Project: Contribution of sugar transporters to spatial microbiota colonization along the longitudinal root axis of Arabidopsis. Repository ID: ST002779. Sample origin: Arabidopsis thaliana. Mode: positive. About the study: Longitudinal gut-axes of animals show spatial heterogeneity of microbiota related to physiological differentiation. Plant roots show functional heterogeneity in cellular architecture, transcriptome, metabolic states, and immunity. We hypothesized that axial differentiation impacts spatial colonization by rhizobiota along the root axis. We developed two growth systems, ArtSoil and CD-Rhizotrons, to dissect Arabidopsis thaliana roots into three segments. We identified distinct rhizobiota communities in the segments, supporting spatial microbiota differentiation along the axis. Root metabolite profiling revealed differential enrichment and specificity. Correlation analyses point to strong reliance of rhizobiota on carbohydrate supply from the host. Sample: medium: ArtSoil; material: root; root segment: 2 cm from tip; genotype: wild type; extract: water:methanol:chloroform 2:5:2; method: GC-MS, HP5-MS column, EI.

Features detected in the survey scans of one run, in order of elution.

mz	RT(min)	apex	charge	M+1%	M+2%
143.056	22.07	3.6e3	-	-	-
203.093	22.07	2.9e3	-	-	-
230.117	22.07	2.5e3	-	-	-
191.094	22.07	1.5e4	1	18	-
133.016	22.07	9.7e3	-	-	-
129.038	22.07	9.5e3	-	-	-
117.038	22.07	7.9e3	-	-	-
231.096	22.07	3.8e3	-	-	-
245.115	22.07	3.8e3	-	-	-
305.146	22.07	3.7e3	-	-	-
230.114	22.07	2.6e3	-	-	-
133.048	22.08	5.9e3	-	-	-
329.034	22.08	2.5e3	-	-	-
197.080	22.08	2.9e3	-	-	-
328.039	22.13	3.0e3	-	-	-
192.997	22.16	4.1e3	-	-	-
329.037	22.17	3.0e3	-	-	-
327.031	22.18	9.8e3	-	-	-
328.037	22.19	3.0e3	-	-	-
467.471	22.20	3.8e3	-	-	-
129.074	22.20	6.2e3	-	-	-
191.093	22.20	4.2e3	1	23	-
218.115	22.21	6.2e3	-	-	-
192.999	22.21	4.2e3	-	-	-
328.034	22.24	2.9e3	-	-	-
343.037	22.26	3.8e3	-	-	-
156.009	22.26	3.1e3	-	-	-
217.093	22.27	7.0e3	-	-	-
133.019	22.30	7.0e3	-	-	-
269.045	22.31	2.6e3	-	-	-
329.037	22.32	3.0e3	-	-	-
544.438	22.32	3.6e3	-	-	-
179.090	22.33	2.6e3	-	-	-
219.089	22.33	3.0e3	-	-	-
192.999	22.35	4.2e3	-	-	-
329.042	22.35	3.0e3	-	-	-
328.034	22.38	3.5e3	-	-	-
343.037	22.42	4.0e3	-	-	-
269.046	22.43	2.6e3	-	-	-
133.016	22.44	6.3e3	-	-	-
197.080	22.46	3.2e3	-	-	-
176.989	22.51	3.3e3	-	-	-
192.997	22.51	4.3e3	-	-	-
129.069	22.51	4.1e3	-	-	-
361.171	22.51	3.2e3	1	34	23
228.112	22.51	2.8e3	-	-	-
328.038	22.52	3.2e3	-	-	-
217.096	22.52	7.9e3	1	26	-
431.094	22.52	2.7e3	-	-	-
406.089	22.54	2.8e3	-	-	-
133.061	22.54	5.1e3	-	-	-
119.087	22.54	3.4e3	-	-	-
269.044	22.54	2.8e3	-	-	-
156.009	22.55	3.5e3	-	-	-
327.031	22.58	9.5e3	1	33	-
255.021	22.58	3.4e3	-	-	-
329.037	22.58	3.3e3	-	-	-
133.018	22.59	6.9e3	-	-	-
195.054	22.59	2.5e3	1	24	-
207.158	22.61	3.0e3	-	-	-
225.048	22.61	3.1e3	-	-	-
218.103	22.62	3.4e3	-	-	-
264.085	22.62	2.8e3	-	-	-
191.093	22.62	3.6e3	1	24	-
243.125	22.62	2.8e3	-	-	-
217.095	22.63	1.3e4	-	-	-
361.174	22.63	1.0e4	1	34	16
169.071	22.63	3.5e3	-	-	-
155.064	22.63	6.9e3	-	-	-
130.069	22.63	6.5e3	-	-	-
156.069	22.63	5.0e3	-	-	-
129.072	22.63	4.8e3	-	-	-
269.043	22.65	2.6e3	-	-	-
343.041	22.67	3.7e3	-	-	-
346.091	22.68	3.6e3	-	-	-
255.020	22.68	3.5e3	-	-	-
217.094	22.69	7.3e3	-	-	-
328.038	22.69	3.2e3	-	-	-
156.008	22.70	2.8e3	-	-	-
255.022	22.70	3.2e3	-	-	-
329.037	22.72	2.9e3	-	-	-
207.163	22.72	3.0e3	-	-	-
403.048	22.74	3.0e3	-	-	-
416.042	22.74	2.6e3	-	-	-
400.997	22.74	4.3e3	-	-	-
328.038	22.74	3.6e3	-	-	-
327.974	22.74	2.5e3	-	-	-
192.999	22.75	4.6e3	-	-	-
503.115	22.75	1.2e4	1	53	40
295.107	22.75	7.7e3	1	29	20
343.036	22.75	5.4e3	-	-	-
369.127	22.75	4.5e3	-	-	-
399.014	22.75	3.0e3	1	43	-
147.175	22.75	2.8e3	-	-	-
267.011	22.75	9.8e3	-	-	-
299.075	22.75	3.2e3	1	29	-
281.203	22.75	2.7e3	-	-	-
329.032	22.76	3.2e3	-	-	-
269.039	22.76	2.8e3	-	-	-
248.992	22.76	4.9e3	-	-	-
195.055	22.77	2.5e3	-	-	-
255.021	22.78	3.7e3	-	-	-
327.031	22.79	1.0e4	-	-	-
129.073	22.79	3.2e3	-	-	-
329.036	22.82	3.1e3	-	-	-
176.989	22.82	3.7e3	-	-	-
217.095	22.84	7.1e3	-	-	-
217.094	22.85	6.0e3	-	-	-
470.400	22.87	3.1e3	1	45	-
197.080	22.89	2.9e3	-	-	-
297.137	22.92	9.4e3	1	29	-
193.001	22.93	3.9e3	-	-	-
299.074	22.95	2.7e3	-	-	-
192.998	22.96	4.2e3	-	-	-
343.037	22.96	4.0e3	-	-	-
343.032	22.97	4.0e3	-	-	-
482.400	22.99	9.2e3	1	36	11
207.163	22.99	2.9e3	-	-	-
207.159	23.01	2.9e3	-	-	-
403.047	23.03	3.2e3	-	-	-
207.163	23.03	3.2e3	-	-	-
329.038	23.03	3.1e3	1	27	-
328.035	23.04	3.5e3	-	-	-
269.046	23.04	2.6e3	-	-	-
297.138	23.07	3.7e3	-	-	-
192.997	23.08	4.8e3	-	-	-
328.034	23.08	3.2e3	-	-	-
343.035	23.11	4.0e3	-	-	-
195.054	23.11	2.5e3	-	-	-
328.037	23.11	3.5e3	-	-	-
255.021	23.15	3.6e3	-	-	-
195.057	23.15	2.7e3	-	-	-
95.087	23.16	2.2e4	1	12	-
81.071	23.16	1.8e4	1	11	-
133.102	23.16	1.3e4	-	-	-
120.094	23.16	8.9e3	-	-	-
97.102	23.16	6.7e3	1	14	-
155.090	23.16	5.8e3	-	-	-
199.151	23.16	4.9e3	-	-	-
111.118	23.16	4.0e3	-	-	-
134.109	23.16	3.9e3	-	-	-
315.307	23.16	3.4e3	-	-	-
229.196	23.16	3.1e3	-	-	-
169.104	23.16	2.6e3	-	-	-
354.332	23.16	2.5e3	-	-	-
145.103	23.16	2.0e4	-	-	-
121.103	23.16	2.0e4	-	-	-
147.113	23.16	1.9e4	-	-	-
105.071	23.16	1.8e4	-	-	-
119.087	23.16	1.8e4	-	-	-
107.087	23.16	1.8e4	-	-	-
91.056	23.16	1.7e4	-	-	-
255.214	23.16	1.7e4	1	22	-
93.071	23.16	1.4e4	-	-	-
342.332	23.16	1.4e4	-	-	-
159.119	23.16	1.3e4	-	-	-
109.103	23.16	1.3e4	1	13	-
161.134	23.16	1.2e4	-	-	-
163.150	23.16	1.0e4	1	14	-
160.126	23.16	1.0e4	-	-	-
143.088	23.16	1.0e4	-	-	-
261.261	23.16	1.0e4	1	20	-
457.393	23.16	9.3e3	1	42	14
213.167	23.16	9.3e3	-	-	-
69.071	23.16	8.6e3	1	11	-
149.133	23.16	8.4e3	1	18	-
173.135	23.16	7.8e3	-	-	-
117.071	23.16	7.7e3	-	-	-
203.182	23.16	6.9e3	1	20	-
83.087	23.16	6.9e3	-	-	-
217.197	23.16	6.6e3	1	22	-
148.123	23.16	5.9e3	-	-	-
146.109	23.16	5.9e3	-	-	-
123.119	23.16	5.8e3	-	-	-
177.166	23.16	5.7e3	1	15	-
215.181	23.16	4.7e3	-	-	-
189.166	23.16	4.7e3	1	21	-
201.166	23.16	4.6e3	1	22	-
85.102	23.16	4.0e3	-	-	-
185.135	23.16	3.9e3	-	-	-
132.093	23.16	3.8e3	-	-	-
233.229	23.16	3.7e3	1	21	-
171.119	23.16	3.7e3	-	-	-
340.316	23.16	3.6e3	-	-	-
144.094	23.16	3.6e3	-	-	-
158.110	23.16	3.5e3	-	-	-
162.140	23.16	3.4e3	-	-	-
227.183	23.16	3.3e3	-	-	-
156.009	23.16	3.2e3	-	-	-
174.140	23.16	3.2e3	-	-	-
115.057	23.16	3.2e3	-	-	-
214.172	23.16	3.2e3	-	-	-
108.093	23.16	3.1e3	-	-	-
260.252	23.16	3.1e3	-	-	-
92.062	23.16	3.0e3	-	-	-
289.292	23.16	3.0e3	1	31	-
197.131	23.16	2.5e3	-	-	-
269.047	23.16	2.5e3	-	-	-
131.085	23.16	1.3e4	-	-	-
135.118	23.16	1.1e4	-	-	-
